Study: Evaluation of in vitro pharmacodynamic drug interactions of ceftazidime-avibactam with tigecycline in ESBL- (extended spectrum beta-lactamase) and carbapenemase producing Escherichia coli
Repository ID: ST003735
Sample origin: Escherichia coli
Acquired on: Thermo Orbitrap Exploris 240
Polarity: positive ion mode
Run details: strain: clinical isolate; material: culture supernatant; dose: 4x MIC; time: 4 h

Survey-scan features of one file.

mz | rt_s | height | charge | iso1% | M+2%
226.1549 | 551 | 6.4e5 | - | - | -
176.1028 | 551 | 6.0e5 | - | - | -
287.1032 | 551 | 5.9e5 | - | - | -
521.2813 | 552 | 2.9e6 | 1 | 24 | -
359.1921 | 552 | 1.1e6 | 1 | 26 | -
622.3285 | 552 | 6.1e5 | - | - | -
543.2635 | 552 | 6.0e5 | - | - | -
345.1766 | 553 | 1.9e6 | 1 | 16 | -
368.2289 | 553 | 1.8e6 | - | - | -
133.1051 | 553 | 1.1e6 | - | - | -
148.0603 | 553 | 8.6e5 | - | - | -
367.1586 | 553 | 6.2e5 | - | - | -
428.2138 | 553 | 6.0e5 | - | - | -
475.2393 | 554 | 3.3e6 | 1 | 22 | -
322.1428 | 554 | 2.3e6 | 1 | 13 | -
284.1320 | 555 | 6.3e5 | - | - | -
357.1766 | 556 | 4.9e6 | 1 | 18 | -
589.3658 | 556 | 2.4e6 | 1 | 29 | 5
334.1394 | 556 | 1.6e6 | 1 | 21 | -
318.1656 | 556 | 1.5e6 | - | - | -
349.1504 | 556 | 1.1e6 | - | - | -
271.1511 | 556 | 7.2e5 | - | - | -
502.3341 | 557 | 4.3e6 | 1 | 25 | 5
239.1025 | 557 | 2.1e6 | 1 | 11 | -
345.1877 | 557 | 8.5e5 | - | - | -
455.2244 | 557 | 6.9e5 | 1 | 23 | -
166.0860 | 558 | 6.4e6 | - | - | -
74.0599 | 558 | 5.2e6 | - | - | -
403.1754 | 558 | 2.6e6 | 1 | 17 | -
398.2395 | 558 | 8.5e5 | 1 | 24 | -
287.1170 | 558 | 5.2e5 | - | - | -
70.0650 | 559 | 5.6e6 | - | - | -
72.0806 | 559 | 4.8e6 | - | - | -
173.0919 | 559 | 3.1e6 | - | - | -
245.1858 | 559 | 1.5e6 | - | - | -
104.0527 | 559 | 6.2e5 | - | - | -
332.1813 | 560 | 1.5e6 | - | - | -
386.1919 | 560 | 1.3e6 | 1 | 20 | 31
146.0810 | 560 | 8.6e5 | - | - | -
383.2034 | 561 | 8.8e5 | 1 | 18 | -
388.1510 | 562 | 2.0e6 | 1 | 23 | -
120.0806 | 562 | 1.9e6 | - | - | -
444.3177 | 562 | 1.7e6 | 1 | 24 | -
118.0861 | 563 | 6.1e6 | - | - | -
182.0922 | 563 | 4.5e6 | 1 | 9 | -
199.1076 | 563 | 2.1e6 | 1 | 10 | -
724.3728 | 563 | 1.0e6 | 1 | 40 | -
487.2506 | 563 | 9.8e5 | - | - | -
289.0904 | 563 | 8.4e5 | - | - | -
581.2956 | 563 | 6.8e5 | 1 | 53 | -
482.2351 | 563 | 6.4e5 | - | - | -
286.1431 | 563 | 6.3e5 | - | - | -
685.3507 | 563 | 5.7e5 | 1 | 43 | -
249.0980 | 564 | 1.5e6 | 1 | 16 | -
303.1449 | 564 | 7.4e5 | - | - | -
465.1468 | 564 | 5.3e5 | - | - | -
386.2032 | 565 | 1.4e6 | - | - | -
408.1852 | 565 | 6.1e5 | - | - | -
198.1236 | 565 | 5.8e5 | - | - | -
74.0235 | 565 | 5.8e5 | - | - | -
265.1294 | 566 | 1.8e6 | 1 | 15 | -
188.0351 | 566 | 6.9e5 | - | - | -
287.1479 | 567 | 9.1e5 | - | - | -
149.0265 | 567 | 8.2e5 | - | - | -
393.2494 | 568 | 2.8e6 | 1 | 20 | -
467.2609 | 568 | 8.9e5 | 1 | 22 | -
456.3177 | 568 | 7.0e5 | - | - | -
75.0262 | 568 | 5.9e5 | - | - | -
304.1501 | 569 | 1.3e6 | 1 | 14 | -
487.2395 | 569 | 6.2e5 | 1 | 29 | -
325.1503 | 569 | 5.7e5 | 1 | 23 | -
476.2824 | 569 | 5.7e5 | 1 | 19 | -
279.1449 | 570 | 4.7e6 | 1 | 14 | -
174.0953 | 570 | 3.7e6 | 1 | 3 | -
74.0599 | 571 | 3.0e6 | - | - | -
345.1767 | 571 | 2.2e6 | 1 | 18 | -
811.3933 | 571 | 5.0e5 | 1 | 37 | -
247.1287 | 571 | 6.5e6 | 1 | 10 | -
440.2249 | 571 | 1.6e6 | 1 | 20 | -
183.1126 | 571 | 1.1e6 | - | - | -
222.0759 | 571 | 7.5e5 | - | - | -
269.1106 | 571 | 5.5e5 | - | - | -
261.0902 | 572 | 4.2e6 | 1 | 10 | 4
475.2395 | 572 | 1.6e6 | 1 | 23 | -
431.2134 | 572 | 1.4e6 | 1 | 24 | -
368.1926 | 572 | 1.0e6 | 1 | 18 | -
554.3027 | 572 | 8.4e5 | 2 | 41 | -
375.1695 | 572 | 5.6e5 | - | - | -
133.0316 | 573 | 1.1e6 | - | - | -
449.2140 | 574 | 2.8e6 | 1 | 19 | -
301.0826 | 574 | 9.4e5 | - | - | -
487.2031 | 574 | 7.5e5 | - | - | -
365.1052 | 574 | 5.6e5 | - | - | -
72.0806 | 575 | 4.6e6 | - | - | -
150.0582 | 575 | 4.1e6 | 1 | 7 | -
465.2010 | 575 | 3.4e6 | 1 | 19 | -
558.2875 | 575 | 2.4e6 | 1 | 25 | -
189.1232 | 575 | 2.1e6 | 1 | 9 | -
302.1820 | 575 | 1.7e6 | 1 | 15 | -
459.2447 | 575 | 7.5e5 | 1 | 29 | -
